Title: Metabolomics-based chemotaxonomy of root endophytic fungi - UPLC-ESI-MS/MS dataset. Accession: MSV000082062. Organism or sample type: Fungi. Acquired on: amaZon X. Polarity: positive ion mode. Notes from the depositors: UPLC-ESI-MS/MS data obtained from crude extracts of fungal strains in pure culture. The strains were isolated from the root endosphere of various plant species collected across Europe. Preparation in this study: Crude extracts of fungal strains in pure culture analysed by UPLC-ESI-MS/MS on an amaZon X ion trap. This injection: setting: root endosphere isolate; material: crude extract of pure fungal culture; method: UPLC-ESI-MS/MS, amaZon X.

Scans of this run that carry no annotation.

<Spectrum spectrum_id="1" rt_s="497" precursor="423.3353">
<Mz>369.066 405.195 351.008 257.073 301.022 223.027 406.237 352.111 228.851 370.020</Mz>
<abundance>100 82 41 33 23 19 18 17 16 16</abundance>
</Spectrum>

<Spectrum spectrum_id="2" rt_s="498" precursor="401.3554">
<Mz>201.064 329.048 129.035 311.073 383.162 202.106 183.126 255.135 330.027 384.039</Mz>
<abundance>100 34 14 12 11 10 5 4 4 4</abundance>
</Spectrum>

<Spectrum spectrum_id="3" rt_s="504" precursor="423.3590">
<Mz>405.223 407.181 404.228 387.177 406.179 353.153 335.146 256.979 344.189 265.101</Mz>
<abundance>100 39 34 30 27 26 18 15 14 13</abundance>
</Spectrum>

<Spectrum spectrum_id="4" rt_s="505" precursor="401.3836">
<Mz>201.022 383.150 311.078 329.084 256.965 382.067 129.048 328.782 183.044 263.134</Mz>
<abundance>100 50 27 26 17 13 12 12 11 11</abundance>
</Spectrum>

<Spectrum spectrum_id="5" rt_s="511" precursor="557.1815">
<Mz>529.090 501.131 530.071 528.138 502.107 500.116 538.030 503.099 539.006 511.032</Mz>
<abundance>100 60 35 24 20 18 10 6 5 4</abundance>
</Spectrum>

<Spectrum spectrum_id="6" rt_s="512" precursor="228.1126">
<Mz>171.023 209.074 191.042 210.057 172.045 208.079 153.005 163.078 190.084 167.047</Mz>
<abundance>100 100 26 25 10 9 7 5 5 5</abundance>
</Spectrum>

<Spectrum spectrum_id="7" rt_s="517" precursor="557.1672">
<Mz>529.075 501.112 530.063 539.175 502.102 528.094 521.201 500.137 540.170 537.992</Mz>
<abundance>100 48 27 24 24 21 15 14 12 11</abundance>
</Spectrum>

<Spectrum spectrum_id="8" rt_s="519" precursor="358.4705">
<Mz>340.174 330.190 341.180 325.163 298.182 205.249 316.131 331.230 339.133 302.205</Mz>
<abundance>100 29 26 22 12 11 10 9 9 9</abundance>
</Spectrum>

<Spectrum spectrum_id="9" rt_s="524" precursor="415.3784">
<Mz>119.102 295.069 276.976 133.069 120.107 397.123 279.089 398.206 404.678 127.049</Mz>
<abundance>100 36 16 15 15 14 10 8 6 6</abundance>
</Spectrum>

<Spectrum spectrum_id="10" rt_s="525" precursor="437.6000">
<Mz>283.114 421.212 161.075 418.145 284.050 270.956 303.024 165.100 403.207 377.143</Mz>
<abundance>100 55 39 36 32 27 26 17 15 14</abundance>
</Spectrum>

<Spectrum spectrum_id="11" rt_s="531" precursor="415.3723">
<Mz>119.115 397.144 277.029 295.024 398.182 396.205 133.096 127.040 294.692 120.071</Mz>
<abundance>100 32 24 18 16 13 12 9 9 8</abundance>
</Spectrum>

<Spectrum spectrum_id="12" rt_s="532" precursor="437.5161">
<Mz>419.215 421.160 161.110 283.113 420.206 265.142 418.159 393.163 303.023 282.073</Mz>
<abundance>100 63 51 49 32 27 24 24 19 17</abundance>
</Spectrum>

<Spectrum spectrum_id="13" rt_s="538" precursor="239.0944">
<Mz>167.998 219.001 167.046 208.053 168.834 133.022 136.991 141.011 195.074 119.079</Mz>
<abundance>100 53 42 30 26 26 23 16 11 10</abundance>
</Spectrum>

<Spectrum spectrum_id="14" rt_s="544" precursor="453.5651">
<Mz>355.176 187.085 212.084 356.198 188.084 226.099 227.100 435.226 213.063 197.043</Mz>
<abundance>100 61 28 27 19 15 13 13 11 9</abundance>
</Spectrum>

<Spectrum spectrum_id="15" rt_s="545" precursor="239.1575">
<Mz>168.105 223.060 195.131 123.023 141.026 224.022 181.225 220.015 221.080 195.897</Mz>
<abundance>100 96 66 48 47 47 44 35 34 32</abundance>
</Spectrum>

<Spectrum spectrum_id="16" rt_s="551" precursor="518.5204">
<Mz>184.025 500.235 501.208 502.250 185.077</Mz>
<abundance>100 69 19 6 5</abundance>
</Spectrum>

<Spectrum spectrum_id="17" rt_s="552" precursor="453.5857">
<Mz>175.090 355.215 435.181 187.102 436.204 434.281 279.195 176.123 417.243 437.219</Mz>
<abundance>100 32 30 23 22 14 12 11 11 8</abundance>
</Spectrum>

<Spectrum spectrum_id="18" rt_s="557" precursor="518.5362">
<Mz>500.256 184.022 501.245 502.259</Mz>
<abundance>100 32 23 4</abundance>
</Spectrum>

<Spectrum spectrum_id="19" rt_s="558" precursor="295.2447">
<Mz>165.044 151.061 277.103 137.069 155.060 207.035 193.080 182.987 181.012 167.021</Mz>
<abundance>100 74 64 64 57 57 45 32 29 27</abundance>
</Spectrum>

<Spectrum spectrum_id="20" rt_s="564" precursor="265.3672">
<Mz>167.048 194.043 135.053 177.056 149.106 195.099 191.098 121.076 107.095 153.026</Mz>
<abundance>100 83 73 64 46 39 33 33 27 27</abundance>
</Spectrum>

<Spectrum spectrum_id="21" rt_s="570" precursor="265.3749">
<Mz>167.010 229.168 107.116 207.988 194.056 135.049 121.139 137.139 109.088 247.037</Mz>
<abundance>100 99 55 49 44 43 42 39 37 37</abundance>
</Spectrum>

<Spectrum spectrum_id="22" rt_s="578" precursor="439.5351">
<Mz>267.140 285.119 421.243 284.101 403.210 265.088 283.166 268.131 293.203 286.186</Mz>
<abundance>100 69 57 46 35 29 26 17 16 15</abundance>
</Spectrum>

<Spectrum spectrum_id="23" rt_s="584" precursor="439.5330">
<Mz>285.151 267.120 421.213 284.148 403.167 268.098 283.145 422.226 265.124 293.143</Mz>
<abundance>100 99 73 53 42 25 22 21 20 18</abundance>
</Spectrum>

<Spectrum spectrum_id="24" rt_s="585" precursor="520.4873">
<Mz>184.045 502.228 503.246 504.265 434.055 185.081 501.246</Mz>
<abundance>100 72 15 4 3 3 3</abundance>
</Spectrum>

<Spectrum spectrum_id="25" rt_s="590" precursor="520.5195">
<Mz>502.290 503.240 184.035 504.202 185.067</Mz>
<abundance>100 31 29 4 2</abundance>
</Spectrum>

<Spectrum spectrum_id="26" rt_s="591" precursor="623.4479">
<Mz>592.277 423.152 551.106 605.194 576.130 569.096 593.257 495.124 510.304 607.347</Mz>
<abundance>100 99 86 84 66 63 59 57 56 54</abundance>
</Spectrum>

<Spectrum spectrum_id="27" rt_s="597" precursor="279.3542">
<Mz>208.078 177.026 135.149 207.129 163.089 173.015 191.121 145.126 205.101 109.127</Mz>
<abundance>100 33 22 21 16 15 14 12 11 11</abundance>
</Spectrum>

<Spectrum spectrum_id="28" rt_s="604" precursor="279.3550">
<Mz>207.074 208.074 121.110 209.052 191.093 177.083 135.104 149.072 145.101 169.060</Mz>
<abundance>100 99 28 21 20 19 19 15 11 11</abundance>
</Spectrum>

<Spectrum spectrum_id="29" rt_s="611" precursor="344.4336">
<Mz>163.050 120.093 102.101 240.251 300.298 325.142 327.196 104.950 313.113 184.155</Mz>
<abundance>100 28 18 13 10 9 7 7 7 4</abundance>
</Spectrum>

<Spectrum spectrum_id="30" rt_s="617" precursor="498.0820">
<Mz>478.282 480.318 479.296 184.057 481.312 236.096</Mz>
<abundance>100 71 34 27 21 5</abundance>
</Spectrum>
